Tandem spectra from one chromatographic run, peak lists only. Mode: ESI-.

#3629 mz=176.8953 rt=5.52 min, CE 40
176.896 [1000]
76.970 [215]
159.893 [173]
155.997 [68]
59.014 [65]

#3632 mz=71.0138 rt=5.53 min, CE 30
71.014 [1000]
53.742 [306]

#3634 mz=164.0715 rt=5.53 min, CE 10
164.071 [1000]
106.985 [153]

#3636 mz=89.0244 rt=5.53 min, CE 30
89.024 [1000]
59.635 [26]

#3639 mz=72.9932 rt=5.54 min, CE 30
73.030 [1000]

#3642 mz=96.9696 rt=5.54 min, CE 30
78.959 [1000]
96.970 [730]

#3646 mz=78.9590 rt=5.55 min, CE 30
78.959 [1000]
54.985 [18]

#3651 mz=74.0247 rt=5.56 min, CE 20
74.025 [1000]
57.319 [41]

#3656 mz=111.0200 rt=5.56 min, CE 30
111.020 [1000]
111.010 [150]
111.031 [137]
111.000 [101]

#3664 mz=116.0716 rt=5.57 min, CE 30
116.072 [1000]
99.926 [912]

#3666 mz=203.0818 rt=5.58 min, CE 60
59.014 [1000]
201.072 [322]
61.019 [35]
161.013 [32]
60.018 [31]
186.231 [27]

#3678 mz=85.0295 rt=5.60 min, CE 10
85.030 [1000]
57.994 [340]

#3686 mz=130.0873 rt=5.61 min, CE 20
130.087 [1000]
78.768 [14]

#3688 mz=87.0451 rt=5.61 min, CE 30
87.046 [1000]
61.952 [227]
75.571 [226]

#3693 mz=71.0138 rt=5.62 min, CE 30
71.014 [1000]
65.962 [376]

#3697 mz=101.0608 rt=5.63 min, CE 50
101.061 [1000]
73.029 [89]

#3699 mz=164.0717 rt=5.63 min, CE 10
164.072 [1000]
147.046 [195]

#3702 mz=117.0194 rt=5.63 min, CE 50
99.926 [1000]
117.021 [55]

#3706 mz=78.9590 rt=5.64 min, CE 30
78.959 [1000]
54.365 [37]

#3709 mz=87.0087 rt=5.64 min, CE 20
87.009 [1000]
58.848 [752]

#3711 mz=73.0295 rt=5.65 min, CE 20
67.554 [1000]

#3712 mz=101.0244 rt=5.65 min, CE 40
100.946 [1000]
101.061 [841]
100.926 [182]
101.025 [112]

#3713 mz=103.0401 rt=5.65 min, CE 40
76.007 [1000]

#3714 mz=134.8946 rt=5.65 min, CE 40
134.895 [1000]
99.926 [44]
66.010 [22]
108.032 [13]
93.021 [11]

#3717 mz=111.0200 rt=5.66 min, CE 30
111.020 [1000]
92.963 [106]

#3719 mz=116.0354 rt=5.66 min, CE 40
99.926 [1000]
116.036 [149]
73.001 [86]

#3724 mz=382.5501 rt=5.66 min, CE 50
203.087 [1000]
202.079 [983]
201.071 [458]
64.012 [30]
114.842 [28]
219.081 [27]

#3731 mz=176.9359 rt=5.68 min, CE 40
78.959 [1000]
158.925 [230]
176.936 [227]

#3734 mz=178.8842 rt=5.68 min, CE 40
78.959 [1000]
178.884 [127]
80.963 [46]
160.930 [23]

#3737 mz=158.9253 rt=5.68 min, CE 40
158.926 [1000]
78.959 [902]

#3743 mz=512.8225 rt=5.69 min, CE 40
202.079 [1000]
203.087 [794]
298.859 [590]
316.869 [431]
201.072 [387]
280.848 [296]
414.847 [236]
236.904 [97]
78.959 [48]
130.057 [38]
218.894 [37]
411.127 [32]
251.215 [29]
202.978 [29]
426.709 [28]
129.020 [26]

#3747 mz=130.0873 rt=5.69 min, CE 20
130.087 [1000]
54.045 [17]

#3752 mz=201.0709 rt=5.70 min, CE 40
59.014 [1000]
201.071 [173]
78.959 [87]
157.036 [43]
159.016 [32]
80.964 [28]

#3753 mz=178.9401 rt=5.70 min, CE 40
78.959 [1000]
80.963 [31]

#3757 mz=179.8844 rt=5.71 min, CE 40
78.959 [1000]
179.885 [47]

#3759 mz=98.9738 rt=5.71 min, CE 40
80.963 [1000]
98.974 [541]
78.959 [377]

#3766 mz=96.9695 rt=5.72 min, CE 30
78.959 [1000]
96.970 [763]

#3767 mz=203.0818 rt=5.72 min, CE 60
78.959 [1000]
158.926 [527]
59.014 [523]
201.071 [378]
80.965 [269]
120.997 [48]
52.938 [39]
56.015 [38]

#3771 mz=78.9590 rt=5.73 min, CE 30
78.959 [1000]

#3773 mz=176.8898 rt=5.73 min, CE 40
78.959 [1000]
158.926 [214]

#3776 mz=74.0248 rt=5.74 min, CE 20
74.025 [1000]
60.833 [49]

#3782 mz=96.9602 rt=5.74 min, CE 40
78.959 [1000]

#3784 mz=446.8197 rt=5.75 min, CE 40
250.867 [1000]
202.079 [706]
203.087 [664]
232.856 [585]
312.822 [550]
330.833 [397]
348.845 [386]
201.071 [330]
294.812 [239]
78.959 [134]
107.973 [35]
97.090 [34]

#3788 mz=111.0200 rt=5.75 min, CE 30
111.020 [1000]
110.976 [371]
111.032 [301]
111.010 [241]

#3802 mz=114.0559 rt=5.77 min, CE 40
114.056 [1000]
97.932 [126]
58.250 [116]
64.594 [96]
61.649 [91]
64.817 [87]
77.052 [86]

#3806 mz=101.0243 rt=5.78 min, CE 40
73.030 [1000]
101.024 [935]

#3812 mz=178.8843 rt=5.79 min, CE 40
78.959 [1000]
178.884 [133]

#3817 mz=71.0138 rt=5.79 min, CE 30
71.014 [1000]
63.525 [250]

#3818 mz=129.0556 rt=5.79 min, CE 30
85.030 [1000]
129.056 [775]
66.300 [482]
59.492 [476]
75.365 [474]

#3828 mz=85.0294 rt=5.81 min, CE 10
85.030 [1000]
57.994 [434]

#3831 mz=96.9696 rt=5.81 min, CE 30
78.959 [1000]
96.970 [696]

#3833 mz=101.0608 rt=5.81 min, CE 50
101.061 [1000]
90.867 [78]

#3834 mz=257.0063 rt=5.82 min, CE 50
202.079 [1000]
203.087 [991]
201.072 [447]
78.959 [424]
96.970 [44]
147.153 [39]
253.764 [36]

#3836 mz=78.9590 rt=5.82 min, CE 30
78.959 [1000]

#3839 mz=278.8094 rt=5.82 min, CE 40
78.959 [1000]
278.810 [445]
202.079 [436]
203.087 [344]
196.895 [331]
201.071 [172]
178.885 [106]
260.941 [48]
158.925 [37]
246.819 [28]
180.973 [25]

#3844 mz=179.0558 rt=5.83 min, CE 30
78.959 [1000]

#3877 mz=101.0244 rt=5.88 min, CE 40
101.025 [1000]
59.014 [883]
73.030 [875]

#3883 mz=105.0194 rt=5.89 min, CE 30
105.020 [1000]
69.357 [953]
87.057 [851]
74.194 [796]
79.233 [750]
77.101 [750]

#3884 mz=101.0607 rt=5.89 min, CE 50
89.175 [1000]

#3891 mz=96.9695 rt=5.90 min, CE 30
78.959 [1000]
96.970 [695]

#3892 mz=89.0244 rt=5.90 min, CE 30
89.024 [1000]
64.550 [25]
80.365 [25]
87.009 [24]
85.822 [19]

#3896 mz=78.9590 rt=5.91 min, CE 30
78.959 [1000]
78.919 [16]

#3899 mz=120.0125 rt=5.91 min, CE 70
93.021 [1000]
66.010 [214]

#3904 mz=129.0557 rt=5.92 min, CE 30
85.030 [1000]

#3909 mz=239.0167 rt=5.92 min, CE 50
202.079 [1000]
203.087 [900]
201.071 [541]
59.014 [444]
223.028 [434]
116.929 [149]
78.959 [133]
74.991 [76]
202.103 [63]
118.927 [61]
149.010 [49]
74.007 [47]
91.022 [43]
149.809 [32]
63.008 [28]

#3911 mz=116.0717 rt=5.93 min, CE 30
116.072 [1000]
99.926 [979]

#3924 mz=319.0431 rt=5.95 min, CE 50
202.079 [1000]
203.087 [975]
78.959 [541]
201.071 [510]
96.969 [182]
116.929 [75]
244.832 [58]
177.903 [58]
300.866 [48]
59.014 [41]
260.825 [41]
175.989 [31]
50.992 [31]
50.012 [28]

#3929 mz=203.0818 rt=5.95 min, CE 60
59.014 [1000]
201.072 [733]
84.962 [49]
162.899 [43]

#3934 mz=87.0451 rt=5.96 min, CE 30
87.045 [1000]
75.538 [659]

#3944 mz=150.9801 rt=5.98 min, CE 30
150.981 [1000]
78.959 [652]

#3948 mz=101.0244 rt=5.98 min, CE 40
73.030 [1000]
101.024 [851]

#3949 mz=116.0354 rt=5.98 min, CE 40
99.926 [1000]

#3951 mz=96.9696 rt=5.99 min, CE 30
78.959 [1000]
96.970 [665]

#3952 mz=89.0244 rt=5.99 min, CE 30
89.024 [1000]
60.211 [20]

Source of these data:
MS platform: Thermo Orbitrap Exploris 120
Sample: run type: pooled QC; chromatography: HILIC; Atlantis Premier BEH Z-HILIC Column (2.1 × 100 mm, 1.7 μm); material: Colon
Data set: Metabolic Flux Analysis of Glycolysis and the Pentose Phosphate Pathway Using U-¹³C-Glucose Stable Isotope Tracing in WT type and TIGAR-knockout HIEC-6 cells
